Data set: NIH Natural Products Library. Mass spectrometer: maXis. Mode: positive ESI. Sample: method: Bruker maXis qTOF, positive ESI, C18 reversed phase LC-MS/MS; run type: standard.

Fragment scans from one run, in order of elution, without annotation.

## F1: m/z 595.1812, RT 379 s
112.958 53
140.033 55
170.093 45
171.068 100
184.109 45
186.091 49
199.094 45
210.976 43
243.119 76
246.105 45
252.127 47
271.146 91
297.126 42
331.173 52
336.157 43
371.161 44
426.220 43
436.975 45
470.249 44
505.714 44
509.264 92
511.275 42
521.787 59
534.953 67
537.313 53
537.405 58
540.413 42
592.412 45

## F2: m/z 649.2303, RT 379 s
112.136 65
147.111 70
158.966 100
167.116 85
171.802 91
226.950 89
233.190 63
296.934 89
327.203 67
339.156 76
341.113 81
349.184 80
358.235 69
373.150 65
373.177 80
434.490 72
466.385 76
481.260 61
482.266 83
501.231 76
508.830 78
515.690 67
546.812 74
547.189 65
597.803 80
622.292 85
643.365 61
647.146 72

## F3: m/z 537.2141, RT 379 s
126.962 58
156.943 43
171.920 60
193.074 48
255.100 51
261.105 23
264.800 34
268.221 58
278.023 45
293.863 49
329.838 35
341.010 60
349.169 25
370.215 54
371.162 100
373.169 62
394.065 15
458.352 46
481.279 60
486.292 66
531.685 34

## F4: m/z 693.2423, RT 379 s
120.079 89
135.004 87
162.913 58
186.091 67
266.155 64
297.236 73
301.130 67
302.150 71
324.922 58
371.169 55
375.673 56
389.889 65
415.190 76
419.182 100
443.217 58
458.203 56
501.253 64
502.952 55
525.275 64
527.312 67
537.396 67
573.081 69
591.063 65
609.789 93
647.921 56
674.688 62
683.905 82
691.463 58

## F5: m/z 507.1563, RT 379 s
96.093 44
97.045 30
127.034 54
128.954 39
169.085 30
171.065 32
173.995 35
188.079 32
190.961 29
199.099 47
230.010 32
259.121 28
262.173 30
266.981 35
291.965 37
339.882 33
357.911 30
360.344 30
371.163 47
393.244 43
401.133 36
401.181 29
421.219 78
422.228 100
423.259 44
463.249 31
504.314 31
505.321 60

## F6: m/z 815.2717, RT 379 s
140.956 10
222.906 11
232.969 10
246.086 9
249.146 12
260.947 10
288.902 11
294.931 10
301.134 14
329.249 12
385.191 10
387.146 11
409.109 14
409.806 13
410.894 11
419.194 12
439.128 10
487.816 11
500.848 10
523.120 11
537.393 100
538.396 31
545.119 10
565.121 15
634.380 10
649.442 10
705.074 13
769.338 10

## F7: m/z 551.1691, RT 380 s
111.043 35
126.062 37
127.037 100
130.021 33
133.986 46
139.836 43
142.059 38
143.052 37
144.884 38
155.074 41
157.083 42
171.061 78
173.073 42
188.064 92
189.063 34
199.095 63
213.115 34
259.118 48
271.150 36
277.926 37
287.147 95
303.139 52
327.057 37
331.172 41
338.277 43
446.987 34
465.240 78
478.145 34

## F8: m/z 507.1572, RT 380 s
119.041 57
127.040 53
141.990 57
142.060 56
155.067 51
157.000 68
180.778 56
199.088 49
204.061 76
208.983 59
214.114 49
215.086 62
227.127 76
236.187 57
260.128 62
287.145 81
303.008 51
344.222 51
358.047 63
376.255 51
382.191 53
404.441 53
420.246 54
420.275 51
421.212 100
442.159 59
447.547 59
505.327 100

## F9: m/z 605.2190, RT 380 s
103.907 68
186.211 84
213.080 65
228.985 57
230.865 50
333.346 65
338.361 53
344.215 58
346.767 66
371.163 100
372.172 54
383.451 57
410.689 81
411.197 50
413.274 53
432.845 50
482.936 50
497.739 55
500.037 54
530.988 73
535.501 54
570.881 53
586.740 53
595.275 51
598.401 50
598.995 55
602.317 55
603.309 62

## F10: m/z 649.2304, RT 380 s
101.114 96
107.969 65
157.010 65
163.045 90
194.109 81
205.095 62
247.071 100
301.137 77
315.170 58
357.170 58
366.117 73
367.237 60
368.142 85
371.153 100
371.162 58
372.167 81
373.215 85
375.260 71
393.876 73
457.935 77
462.281 60
549.109 85
555.245 62
580.393 56
582.885 60
603.422 71
647.303 58
647.440 75

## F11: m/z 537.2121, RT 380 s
133.077 30
137.056 66
174.058 82
184.891 84
215.948 66
220.943 48
223.090 68
237.265 28
255.240 72
257.183 74
259.954 78
290.132 98
314.030 52
371.146 100
373.161 54
387.812 56
393.126 52
405.161 82
413.877 10
427.256 82
440.171 70
453.198 80
481.209 60
490.047 68
535.354 40

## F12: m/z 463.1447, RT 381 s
107.967 40
124.974 44
141.048 48
144.905 48
154.984 61
156.071 44
166.088 47
177.131 40
186.089 39
199.090 46
222.021 54
261.150 56
263.994 39
267.221 49
274.130 52
331.137 40
339.145 35
365.131 38
367.112 38
377.190 44
382.858 38
385.292 100
386.301 42
425.358 49
447.341 36
447.947 52
455.544 45
456.756 45

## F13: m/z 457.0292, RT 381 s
184.053 25
186.070 21
197.035 19
201.092 21
213.025 19
215.078 23
242.974 20
251.075 21
253.123 19
280.069 24
281.124 22
292.109 24
293.055 31
293.078 28
306.866 19
311.050 19
328.065 21
337.072 20
356.140 25
369.100 30
373.161 21
381.135 19
395.190 34
397.160 47
398.160 35
414.185 20
421.165 100
423.167 34

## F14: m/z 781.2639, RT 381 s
128.950 36
226.962 66
250.905 30
269.866 45
273.735 58
294.945 64
316.302 42
365.877 41
371.159 100
372.163 55
404.289 47
411.036 34
420.185 62
440.267 49
442.140 36
473.110 78
521.078 37
540.334 36
543.090 58
611.196 37
639.055 42
645.047 86
701.063 33
734.407 48
765.577 59
779.167 34
779.406 40
779.551 31

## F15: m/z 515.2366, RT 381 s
143.013 78
144.011 36
161.027 98
236.166 82
240.140 94
243.946 64
279.867 78
294.177 76
302.146 60
311.292 100
317.046 54
317.230 60
328.206 92
344.880 38
357.147 68
371.150 96
382.212 54
402.174 54
434.212 78
445.192 80
471.019 10
472.327 70

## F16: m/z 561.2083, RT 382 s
147.828 71
163.078 71
219.154 65
256.127 65
268.981 94
331.158 65
371.150 79
388.204 63
389.806 73
395.212 98
395.742 100
406.344 81
408.183 67
415.802 67
425.255 79
438.698 100
464.341 81
477.784 75
499.565 65
517.318 90
525.197 73
531.437 75
543.958 79
547.398 67
548.768 75
551.906 73
553.726 90
557.423 73

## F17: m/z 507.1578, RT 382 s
127.033 100
129.065 43
160.205 44
173.002 47
191.021 45
207.180 52
218.924 43
233.087 52
256.169 47
259.117 44
260.097 46
260.969 60
284.780 73
287.152 48
312.030 52
338.145 45
338.350 45
354.163 53
371.160 93
372.177 47
383.158 44
383.688 46
402.290 46
421.216 54
422.984 47
425.140 46
429.300 56
490.968 45

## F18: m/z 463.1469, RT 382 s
127.038 42
132.142 41
171.067 50
181.979 46
183.103 100
189.019 50
189.123 42
198.995 38
212.929 41
277.011 42
289.141 65
294.123 41
296.999 37
299.088 53
301.088 37
323.081 38
337.156 40
377.195 70
378.219 41
383.149 49
393.229 37
415.112 37
419.172 72
419.210 44
420.163 42
425.669 47
427.058 39
437.196 55

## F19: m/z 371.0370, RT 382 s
160.092 54
188.098 47
213.161 21
224.197 44
255.230 43
268.270 40
277.187 30
282.280 40
313.198 31
322.130 43
324.307 56
345.205 100

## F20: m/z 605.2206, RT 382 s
183.219 67
210.982 44
278.786 45
282.276 48
283.274 69
311.130 44
316.192 38
316.201 35
316.211 60
317.116 57
331.216 50
334.204 58
358.962 44
371.153 100
376.811 33
383.162 39
389.158 42
414.100 40
419.255 35
450.697 38
505.526 54
537.425 49
539.400 48
542.344 63
567.017 48
571.185 35
602.698 39
603.419 58

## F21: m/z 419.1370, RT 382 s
111.037 77
134.999 60
136.974 74
146.985 70
149.014 74
151.108 100
155.071 81
169.074 63
171.062 75
189.775 53
203.138 47
208.267 77
219.118 86
235.093 47
240.023 63
269.076 42
293.140 86
295.147 67
300.343 28
308.160 70
312.132 60
333.177 67
334.171 47
340.356 63
341.270 77
366.151 79
395.109 46
414.391 26

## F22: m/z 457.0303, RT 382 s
146.985 42
153.092 32
162.047 36
162.068 50
224.120 40
227.061 35
245.867 34
251.097 46
255.071 40
271.058 32
292.149 32
311.158 43
316.022 41
325.148 38
339.226 41
351.094 45
352.072 32
371.161 41
372.177 38
377.182 38
379.152 37
379.230 36
397.163 100
399.150 33
421.150 55
422.170 37
439.167 55
455.243 40

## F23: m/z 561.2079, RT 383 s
125.025 80
179.896 63
200.976 74
222.906 74
255.020 62
296.818 66
315.184 51
320.910 60
332.199 60
350.390 31
372.163 55
387.985 51
392.278 57
393.219 100
401.010 51
433.437 34
438.982 69
448.044 51
457.462 49
459.973 28
461.293 63
468.171 35
485.042 69
490.281 46
547.897 45
558.203 31
559.299 68

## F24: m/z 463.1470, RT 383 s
105.067 64
111.040 80
112.907 69
130.069 100
179.062 80
181.009 78
199.099 96
205.049 56
212.999 56
236.992 87
260.092 65
282.277 64
292.976 56
298.033 58
329.141 71
331.187 64
337.161 95
338.164 78
339.156 69
351.819 58
357.181 69
367.413 64
377.185 93
377.778 87
381.135 65
404.105 58
434.129 87
461.229 64

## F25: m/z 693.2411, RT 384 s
151.006 50
185.091 66
207.106 37
235.030 39
245.827 33
288.916 61
289.871 50
298.937 49
309.273 61
311.296 45
314.206 34
331.227 38
371.164 100
371.172 57
372.151 70
385.886 56
389.174 45
398.110 35
401.269 35
419.170 45
420.185 37
449.186 49
537.391 34
541.001 34
552.014 61
602.029 50
631.356 39
659.569 38

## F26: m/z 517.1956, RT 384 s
104.995 52
107.849 89
115.021 31
116.020 55
133.032 66
142.850 86
143.013 71
144.016 65
145.100 63
145.954 65
161.025 71
200.889 82
250.168 57
368.424 46
388.824 57
401.205 63
406.123 49
415.186 48
453.168 69
456.288 69
459.192 57
478.245 58
488.524 63
507.936 100
508.591 32
513.063 37
513.112 40
513.825 43

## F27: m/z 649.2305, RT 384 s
256.032 52
257.208 54
320.168 56
323.253 72
350.196 61
358.883 72
373.138 94
387.138 56
388.977 81
399.982 59
421.757 54
423.455 76
442.802 63
463.985 63
467.352 83
475.819 80
481.266 67
488.550 52
515.125 100
517.572 70
525.321 74
545.444 94
545.965 54
546.542 91
588.423 52
645.451 67
645.699 74
647.465 56

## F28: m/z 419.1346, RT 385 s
186.858 78
231.092 100
262.183 64
358.344 33
417.307 80

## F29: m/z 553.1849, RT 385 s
115.049 25
130.953 29
135.011 28
172.118 31
184.890 26
199.096 29
223.108 28
225.962 26
261.014 25
264.094 33
280.180 23
301.147 22
313.085 27
313.180 26
321.152 25
325.227 36
342.654 36
357.136 23
369.231 31
371.149 22
378.134 23
385.167 29
386.183 35
460.848 33
473.348 62
527.942 39
551.353 100
551.619 26

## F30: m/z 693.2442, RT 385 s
142.928 45
150.068 45
173.148 52
179.078 37
184.109 40
264.952 63
268.974 43
285.146 42
291.211 57
292.881 50
309.276 50
343.126 35
345.205 35
345.231 36
371.170 100
371.226 45
387.131 33
435.237 38
446.907 31
460.823 41
464.877 35
535.248 37
535.639 33
591.019 36
592.345 36
625.393 42
690.055 37
691.468 37

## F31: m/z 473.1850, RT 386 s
105.067 100
133.073 46
142.071 80
163.113 94
169.028 82
176.152 88
215.171 50
223.025 78
254.125 72
258.874 48
268.143 52
282.022 46
301.126 76
307.162 46
342.964 26
345.231 56
362.156 42
367.176 62
369.992 68
385.163 56
385.191 96
387.150 72
410.180 72
413.666 48
423.500 60
427.240 92
439.724 96
471.216 46

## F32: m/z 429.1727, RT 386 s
127.011 76
132.101 66
133.094 71
140.956 42
143.076 63
184.880 81
185.150 58
261.143 20
265.247 58
267.166 58
284.243 46
310.285 31
311.243 59
311.295 100
312.292 97
313.293 97
314.249 31
340.367 63
366.132 70
371.165 53
372.159 68
381.100 36
386.183 53
424.004 15
427.272 54
427.519 68

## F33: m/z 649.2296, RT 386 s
105.069 65
243.120 65
263.865 52
314.877 100
347.197 80
373.161 63
376.888 80
383.310 67
385.183 91
398.825 65
403.237 56
415.437 78
419.174 68
421.222 65
446.179 72
461.075 52
463.227 76
500.691 72
507.470 85
527.549 68
546.830 93
580.125 70
603.402 59
637.652 57
645.891 54
646.630 57
647.364 61
647.455 59

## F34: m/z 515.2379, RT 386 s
95.085 64
105.110 17
107.971 59
122.105 84
143.017 100
144.025 56
158.966 55
161.025 47
177.120 41
228.946 48
234.886 38
279.122 44
284.209 8
332.130 55
340.139 75
369.158 52
415.032 50
469.265 69
475.299 39

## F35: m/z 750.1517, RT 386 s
128.956 16
159.966 15
168.033 18
226.956 17
236.089 12
255.975 15
263.205 15
369.204 12
409.161 17
515.333 14
515.699 14
521.205 13
533.077 13
553.745 16
575.369 13
601.824 14
639.871 12
653.302 32
653.597 12
654.343 14
673.008 12
693.341 25
694.352 19
695.346 15
709.367 100
710.387 61
711.385 45
712.316 16

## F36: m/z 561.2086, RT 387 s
114.983 13
127.018 11
156.988 12
181.045 14
181.065 17
183.068 15
191.988 12
262.173 13
289.151 13
290.705 18
291.105 12
292.874 11
293.173 100
294.174 61
295.189 16
313.907 14
318.369 16
321.905 14
334.772 13
377.244 16
408.884 17
488.176 13
501.302 11
534.691 12
543.726 13
545.491 12
554.973 11
559.238 15

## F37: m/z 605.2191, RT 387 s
141.988 45
146.070 87
162.905 59
176.068 73
185.080 52
220.151 58
247.061 50
266.942 45
293.172 91
297.882 59
301.150 73
333.204 69
335.238 56
337.121 56
339.153 55
372.167 55
375.206 66
379.214 73
406.420 53
408.131 67
421.095 45
424.869 72
430.434 47
441.283 100
505.204 58
539.419 48
547.285 56
558.067 72

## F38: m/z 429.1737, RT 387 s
115.960 41
162.121 31
216.915 41
230.182 51
241.190 44
278.099 25
295.694 24
310.664 25
311.187 31
311.297 74
312.304 37
313.089 24
313.300 46
328.213 38
346.215 27
349.229 62
371.161 100
372.166 27
379.928 30
385.171 27
386.148 36
422.289 33

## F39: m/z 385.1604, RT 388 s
131.834 56
156.953 82
186.942 24
220.057 100
277.877 62
285.079 20
289.082 31
301.251 62
303.188 53
324.321 71
325.328 29
326.334 58
326.956 25
338.134 78
352.398 45
362.163 51
383.193 45

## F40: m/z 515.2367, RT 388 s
104.999 44
133.027 40
143.017 100
161.026 51
189.967 62
198.128 58
231.943 35
244.904 46
265.130 51
266.211 38
277.827 29
291.979 36
293.184 65
311.334 59
343.982 47
371.180 65
372.159 29
377.325 56
379.457 6
387.244 13
387.283 12
401.720 32
432.054 50
463.891 15
468.769 45
471.328 41
483.041 47
494.007 6

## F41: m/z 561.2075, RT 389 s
251.909 17
254.103 23
293.172 100
294.164 28
335.122 16
339.149 13
344.983 15
357.136 13
361.773 14
372.166 15
377.333 20
392.171 20
393.189 14
394.291 14
406.842 13
407.183 12
414.274 12
432.489 20
433.226 14
448.246 17
460.895 17
474.544 19
479.269 19
485.423 12
491.308 16
510.115 14
537.825 16
557.635 21

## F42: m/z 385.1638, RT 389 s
214.751 66
234.112 25
285.187 61
286.832 55
308.374 32
324.341 100
359.072 66
381.300 11

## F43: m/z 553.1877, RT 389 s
157.080 43
185.809 36
191.066 46
217.105 32
227.028 45
234.905 46
248.004 63
263.193 44
283.214 49
313.177 100
338.153 58
371.150 31
378.211 32
390.844 21
424.168 37
466.102 40
487.350 28
504.319 62
508.349 32
523.088 49
537.105 31
550.364 39
550.607 37
550.663 25
551.351 38
551.677 18

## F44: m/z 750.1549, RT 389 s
133.974 16
134.997 14
196.072 22
249.171 16
253.085 18
270.085 13
285.775 14
355.727 14
366.913 14
382.142 13
415.263 13
447.166 19
482.179 15
508.735 16
555.583 18
567.126 15
599.210 17
656.343 16
684.942 17
693.342 35
693.904 15
695.351 38
696.361 24
702.186 17
709.379 100
710.378 95
711.380 74
712.371 27

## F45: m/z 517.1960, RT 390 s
105.038 59
105.997 67
115.019 86
127.038 75
143.016 55
145.011 51
158.965 75
161.028 59
171.128 49
185.080 84
210.081 61
237.278 55
249.913 62
292.119 52
309.364 100
322.059 58
327.046 80
356.437 59
361.146 74
385.246 71
406.834 67
463.219 49
464.436 57
473.336 49
484.302 55
507.874 52
510.057 59
517.201 54

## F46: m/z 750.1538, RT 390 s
264.949 16
268.955 14
270.312 14
276.863 15
284.179 14
308.028 15
333.059 13
347.138 14
367.780 14
369.205 19
371.157 21
401.186 15
416.859 15
420.986 14
443.309 17
449.135 17
523.175 16
571.248 14
575.676 15
693.354 28
695.333 19
695.373 15
708.079 15
709.378 100
710.365 48
711.385 23
712.382 21
712.419 23

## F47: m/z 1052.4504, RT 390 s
216.921 9
270.976 8
307.916 11
343.219 8
358.009 8
363.183 12
371.169 8
381.882 9
385.172 11
390.943 9
402.343 10
415.085 9
457.344 8
458.059 9
487.236 11
537.287 8
537.397 100
538.398 36
539.387 19
540.270 8
582.789 12
611.891 7
655.844 11
716.280 8
807.855 8
837.268 8
860.725 7
972.789 8

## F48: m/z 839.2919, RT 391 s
196.033 55
197.021 65
226.947 57
259.089 52
264.920 57
294.942 49
315.146 46
339.971 58
341.907 65
357.140 46
358.145 55
371.158 71
413.226 54
453.169 68
471.044 68
537.392 42
577.879 42
599.961 43
611.083 100
648.048 52
656.170 57
665.056 58
710.974 68
712.949 46
721.344 49
722.333 54
734.149 46
736.978 48

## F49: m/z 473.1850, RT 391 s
107.969 100
116.052 72
119.000 79
145.057 59
149.114 76
161.066 86
161.091 76
178.985 48
179.193 50
223.010 71
225.069 60
226.079 69
242.931 65
277.973 67
294.887 72
312.312 57
324.084 60
330.269 48
336.070 48
371.162 69
375.677 67
389.759 67
399.652 62
405.655 48
444.798 50
452.441 62
471.316 72
471.523 91

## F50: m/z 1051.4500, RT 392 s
132.979 8
201.005 10
226.951 10
287.973 8
300.837 9
369.216 14
371.158 7
373.147 7
373.877 9
385.234 10
402.127 9
437.345 8
503.283 9
515.551 9
526.084 12
528.510 10
536.728 9
537.392 100
538.390 51
539.397 18
539.438 9
541.663 8
553.404 18
574.011 9
657.287 8
700.437 8
778.219 9
809.973 11

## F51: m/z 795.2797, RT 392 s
120.984 63
135.002 76
139.913 60
158.959 61
172.035 90
216.921 48
240.928 50
257.927 89
324.908 55
349.181 65
372.186 71
391.187 69
412.854 73
455.120 63
520.166 50
527.120 47
537.390 89
538.393 100
577.076 68
588.342 56
659.325 63
697.753 50
710.379 48
713.311 53
714.981 60
751.425 48
757.000 79
783.368 58
